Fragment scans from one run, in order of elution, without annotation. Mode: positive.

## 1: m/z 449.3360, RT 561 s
"59.062","57.9"
"123.119","1.2"
"322.205","1.3"
"449.337","100.0"

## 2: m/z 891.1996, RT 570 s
"575.499","54.2"
"577.511","29.2"
"591.495","100.0"
"617.510","54.0"
"619.528","63.1"
"872.701","52.9"
"873.721","51.9"
"886.721","34.0"
"887.731","54.3"
"891.199","36.2"

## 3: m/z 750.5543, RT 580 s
"88.113","4.0"
"339.291","15.1"
"361.277","1.2"
"451.413","19.9"
"689.640","1.5"
"707.498","3.5"
"715.660","52.1"
"733.557","1.1"
"733.656","4.2"
"750.551","100.0"

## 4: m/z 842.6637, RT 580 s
"184.072","10.2"
"543.437","6.8"
"545.453","36.3"
"547.470","59.2"
"571.472","100.0"
"573.487","8.1"
"575.500","7.3"
"599.502","22.8"
"601.518","6.0"
"825.698","45.4"

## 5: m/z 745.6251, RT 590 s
"184.071","1.6"
"467.417","2.1"
"603.541","1.9"
"604.536","24.9"
"630.544","3.5"
"630.579","1.4"
"728.437","2.2"
"728.537","2.7"
"743.227","1.2"
"745.629","100.0"

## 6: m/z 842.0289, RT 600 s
"184.072","100.0"
"521.471","4.2"
"573.510","4.4"
"575.500","4.4"
"656.572","7.8"
"687.649","6.4"
"823.718","7.9"

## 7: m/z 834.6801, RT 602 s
"536.472","40.1"
"537.476","41.5"
"548.471","34.5"
"549.476","39.0"
"561.478","46.8"
"562.489","66.5"
"563.492","100.0"
"574.483","38.2"
"575.492","47.4"
"579.523","34.5"

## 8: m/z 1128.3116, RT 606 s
"281.052","4.0"
"355.072","8.0"
"429.086","9.3"
"503.099","3.0"
"577.129","1.9"
"633.630","1.8"
"1109.950","24.9"
"1110.965","2.0"
"1111.279","2.7"
"1128.313","100.0"

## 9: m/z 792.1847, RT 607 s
"184.071","13.9"
"264.265","41.0"
"521.456","40.9"
"547.474","30.0"
"549.501","66.0"
"605.570","18.9"
"606.549","100.0"
"607.539","18.9"
"607.563","12.6"
"612.606","44.4"

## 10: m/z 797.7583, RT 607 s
"521.448","10.3"
"522.458","50.1"
"523.461","92.2"
"524.465","100.0"
"525.477","44.1"
"526.476","38.9"
"550.490","28.9"
"551.489","80.9"
"552.493","71.3"
"554.510","15.2"

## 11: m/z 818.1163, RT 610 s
"125.000","4.1"
"184.072","100.0"
"185.075","20.6"
"519.423","5.6"
"545.461","8.6"
"547.476","20.1"
"575.494","2.9"
"633.586","12.3"
"760.557","16.9"
"799.693","8.7"

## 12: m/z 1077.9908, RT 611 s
"264.267","4.3"
"265.269","2.4"
"427.304","2.8"
"614.622","2.7"
"615.626","4.5"
"632.633","10.1"
"633.636","17.3"
"650.638","2.1"
"651.647","3.2"
"1059.934","100.0"

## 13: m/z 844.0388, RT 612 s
"124.998","5.6"
"184.073","100.0"
"547.462","4.8"
"571.476","3.9"
"573.486","4.8"
"573.499","3.9"
"601.513","6.0"
"659.608","9.7"
"689.656","4.7"
"841.040","7.1"

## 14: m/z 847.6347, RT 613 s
"547.473","29.2"
"548.476","47.7"
"549.487","57.0"
"550.490","77.8"
"573.488","67.4"
"574.491","97.3"
"575.502","71.9"
"576.505","100.0"
"602.524","27.7"
"830.732","37.5"

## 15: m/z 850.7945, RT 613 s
"550.486","43.5"
"551.490","67.7"
"552.501","40.9"
"553.504","26.7"
"575.497","50.8"
"576.503","93.6"
"577.509","100.0"
"578.513","74.9"
"579.518","50.4"
"833.748","22.3"

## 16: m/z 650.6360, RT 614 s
"252.270","3.8"
"264.267","35.9"
"265.271","6.5"
"282.277","5.0"
"284.292","3.5"
"368.393","2.4"
"614.627","6.8"
"615.644","2.9"
"632.632","100.0"
"650.641","78.0"

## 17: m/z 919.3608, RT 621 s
"88.113","23.2"
"89.116","1.6"
"612.882","1.6"
"613.891","34.0"
"614.895","62.6"
"615.896","3.5"
"919.356","100.0"

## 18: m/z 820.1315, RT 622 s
"184.074","36.3"
"521.453","41.7"
"523.471","14.5"
"547.447","30.5"
"547.480","92.9"
"548.469","24.2"
"549.473","100.0"
"549.503","52.9"
"575.481","14.7"
"575.506","32.4"

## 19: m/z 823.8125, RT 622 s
"523.472","16.3"
"524.475","26.8"
"549.486","70.5"
"550.489","100.0"
"551.501","37.9"
"552.505","62.4"
"577.518","16.4"
"578.522","36.0"
"806.728","4.2"
"821.131","2.7"

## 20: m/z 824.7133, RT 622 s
"523.470","5.7"
"524.474","13.2"
"525.477","12.2"
"549.487","28.0"
"550.491","85.5"
"551.495","100.0"
"552.506","36.7"
"553.509","38.7"
"578.522","15.5"
"579.525","19.5"

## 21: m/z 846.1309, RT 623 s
"184.073","100.0"
"185.072","11.3"
"547.467","27.1"
"548.482","7.0"
"549.486","13.8"
"573.489","37.8"
"575.503","49.5"
"601.520","8.8"
"661.610","63.0"
"843.910","6.5"

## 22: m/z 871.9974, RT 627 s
"184.073","100.0"
"185.078","8.1"
"573.472","4.8"
"574.495","4.9"
"576.512","5.5"
"600.498","9.8"
"601.531","4.0"
"686.627","11.1"
"687.622","5.5"
"854.726","8.2"

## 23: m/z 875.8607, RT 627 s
"574.491","12.1"
"575.502","77.0"
"576.505","100.0"
"577.517","63.2"
"578.520","81.7"
"601.518","67.5"
"602.521","98.3"
"603.534","28.1"
"604.536","52.0"
"858.762","47.7"

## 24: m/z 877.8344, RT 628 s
"576.505","42.0"
"577.512","85.2"
"578.517","100.0"
"579.524","46.5"
"580.526","35.9"
"602.521","28.6"
"603.525","64.7"
"604.531","71.5"
"605.539","16.9"
"860.768","21.5"

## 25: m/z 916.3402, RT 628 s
"610.872","11.5"
"611.878","70.2"
"612.884","65.2"
"613.890","34.6"
"614.893","5.0"
"913.417","2.1"
"916.338","100.0"

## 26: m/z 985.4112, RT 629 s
"88.113","9.3"
"102.127","6.1"
"982.256","0.7"
"985.413","100.0"

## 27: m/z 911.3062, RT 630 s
"605.855","1.0"
"606.848","13.2"
"607.852","17.3"
"608.857","13.3"
"609.867","12.0"
"610.871","8.8"
"611.877","5.6"
"612.884","2.7"
"613.894","1.2"
"911.308","100.0"

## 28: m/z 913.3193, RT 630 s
"591.534","1.5"
"607.857","1.6"
"608.858","19.9"
"609.866","24.5"
"610.872","20.6"
"611.875","12.4"
"612.884","7.3"
"613.894","3.3"
"910.409","0.8"
"913.323","100.0"

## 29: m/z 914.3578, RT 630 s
"601.516","4.8"
"608.861","8.9"
"609.865","88.5"
"610.871","100.0"
"611.878","77.4"
"612.883","41.7"
"613.891","16.4"
"615.528","7.6"
"617.552","4.7"
"897.799","3.9"

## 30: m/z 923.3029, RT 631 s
"88.113","0.5"
"577.515","0.6"
"634.866","0.8"
"923.308","100.0"

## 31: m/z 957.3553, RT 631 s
"59.063","4.8"
"603.527","5.2"
"626.527","6.8"
"675.530","5.9"
"855.737","5.5"
"899.747","5.4"
"953.806","4.8"
"957.364","100.0"

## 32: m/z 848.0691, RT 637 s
"184.071","27.3"
"547.467","22.9"
"548.475","31.0"
"549.486","56.4"
"550.496","22.1"
"574.489","41.1"
"575.500","100.0"
"576.503","91.5"
"577.513","34.3"
"662.614","33.9"

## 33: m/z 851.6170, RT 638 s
"549.486","5.5"
"550.492","9.2"
"551.503","39.0"
"552.507","58.3"
"577.519","72.1"
"578.522","100.0"
"579.533","3.9"
"580.537","7.1"
"606.552","2.3"
"834.762","3.2"

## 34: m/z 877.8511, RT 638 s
"575.503","18.2"
"576.506","30.5"
"577.516","80.1"
"578.520","100.0"
"579.532","9.6"
"580.534","15.5"
"603.532","60.9"
"604.536","85.8"
"606.551","19.8"
"860.778","17.8"

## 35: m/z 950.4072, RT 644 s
"612.892","1.7"
"613.891","15.9"
"614.899","1.9"
"629.540","0.7"
"644.940","2.0"
"645.945","36.4"
"646.957","2.2"
"891.672","0.8"
"950.407","100.0"

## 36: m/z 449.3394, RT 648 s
"59.062","58.7"
"102.128","3.2"
"171.147","2.1"
"449.336","100.0"

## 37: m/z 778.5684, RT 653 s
"387.290","20.0"
"389.304","6.2"
"390.276","3.2"
"392.292","10.6"
"473.328","1.6"
"533.532","2.1"
"743.622","11.4"
"760.574","3.0"
"761.642","2.1"
"778.578","100.0"

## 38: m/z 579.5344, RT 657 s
"301.140","96.7"
"579.534","100.0"

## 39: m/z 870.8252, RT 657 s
"184.072","33.2"
"573.485","7.4"
"575.506","4.4"
"580.532","11.1"
"581.543","24.4"
"582.541","39.6"
"583.547","22.5"
"599.497","6.2"
"685.618","6.9"
"870.814","100.0"

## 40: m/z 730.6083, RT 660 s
"294.314","3.0"
"339.288","100.0"
"340.293","5.0"
"341.296","3.5"
"390.281","2.0"
"391.279","2.8"
"392.291","52.4"
"462.299","2.0"
"589.552","9.8"
"712.571","3.8"

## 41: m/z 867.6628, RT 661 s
"579.533","50.7"
"580.537","100.0"
"808.593","2.8"
"867.654","20.0"

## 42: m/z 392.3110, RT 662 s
"57.073","2.2"
"71.087","3.3"
"113.133","2.6"
"149.023","100.0"
"150.026","50.4"
"167.033","12.2"
"168.036","6.3"
"262.151","2.7"
"279.159","4.8"
"280.161","8.9"

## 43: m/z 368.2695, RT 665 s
"88.113","100.0"
"89.116","49.9"
"90.119","6.9"
"102.090","2.9"
"199.965","4.7"
"302.130","5.8"
"323.312","6.6"
"333.264","2.7"
"333.283","4.0"
"368.267","66.2"

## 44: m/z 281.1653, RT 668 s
"121.028","3.2"
"122.031","2.7"
"123.034","2.3"
"149.022","58.4"
"150.025","67.3"
"151.027","100.0"
"205.086","4.4"
"206.087","7.9"
"207.091","18.3"
"281.164","24.1"

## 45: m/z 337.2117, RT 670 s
"59.062","100.0"
"186.990","2.4"
"279.099","3.4"
"337.212","67.6"

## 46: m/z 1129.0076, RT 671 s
"573.491","9.5"
"575.501","14.1"
"577.518","7.0"
"599.503","3.3"
"601.505","4.4"
"829.714","4.3"
"855.742","19.2"
"857.768","3.7"
"1111.996","3.8"
"1129.014","100.0"

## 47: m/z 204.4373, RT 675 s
"81.071","11.3"
"103.954","15.0"
"123.079","20.6"
"127.956","61.0"
"149.019","14.6"
"169.083","33.8"
"169.965","100.0"
"186.990","65.2"
"187.095","27.3"
"187.968","11.2"

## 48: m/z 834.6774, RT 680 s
"184.072","0.6"
"535.546","5.1"
"561.563","8.1"
"563.576","3.9"
"661.613","1.1"
"747.495","4.5"
"774.524","1.1"
"817.825","0.7"
"832.016","0.7"
"834.678","100.0"

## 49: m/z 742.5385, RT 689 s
"269.228","3.9"
"287.236","6.0"
"341.304","11.5"
"421.270","5.5"
"601.516","7.1"
"627.535","100.0"
"725.512","28.6"
"742.545","90.4"

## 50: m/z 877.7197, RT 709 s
"575.497","3.8"
"576.503","7.3"
"577.515","64.2"
"578.522","100.0"
"603.535","26.8"
"604.535","67.0"
"605.543","3.3"
"606.552","3.9"
"692.651","5.5"
"860.771","5.5"

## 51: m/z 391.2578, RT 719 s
"71.087","3.3"
"113.132","2.5"
"149.022","100.0"
"167.033","14.1"
"261.148","2.9"
"279.159","9.5"

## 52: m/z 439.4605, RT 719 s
"88.109","20.5"
"88.116","39.0"
"102.127","6.3"
"162.990","15.9"
"217.057","9.2"
"341.286","11.5"
"357.152","100.0"
"379.133","42.4"
"379.190","6.1"
"398.294","12.4"

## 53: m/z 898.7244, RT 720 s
"184.072","17.4"
"577.517","9.2"
"599.501","72.9"
"601.518","100.0"
"603.531","13.9"
"625.516","5.0"
"713.642","10.7"
"782.578","5.4"
"881.761","44.3"
"895.907","4.5"

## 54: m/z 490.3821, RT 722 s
"100.112","50.5"
"133.078","4.5"
"165.090","6.7"
"321.212","6.1"
"438.939","5.4"
"473.244","5.7"
"473.290","4.9"
"473.318","5.7"
"473.408","8.5"
"490.385","100.0"

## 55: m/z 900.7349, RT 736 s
"184.072","10.9"
"599.503","2.9"
"601.517","100.0"
"602.521","2.7"
"603.531","49.9"
"715.658","4.4"
"883.774","16.0"

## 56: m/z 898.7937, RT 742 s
"184.072","13.2"
"577.520","6.5"
"599.503","71.3"
"601.518","100.0"
"603.535","11.2"
"713.645","12.2"
"863.750","4.1"
"881.759","44.2"
"895.900","4.2"

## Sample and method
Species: Mus musculus
Strain: C57BL/6
Material: sciatic nerve
Time: 24 weeks of age
Treatment: control diet
Study: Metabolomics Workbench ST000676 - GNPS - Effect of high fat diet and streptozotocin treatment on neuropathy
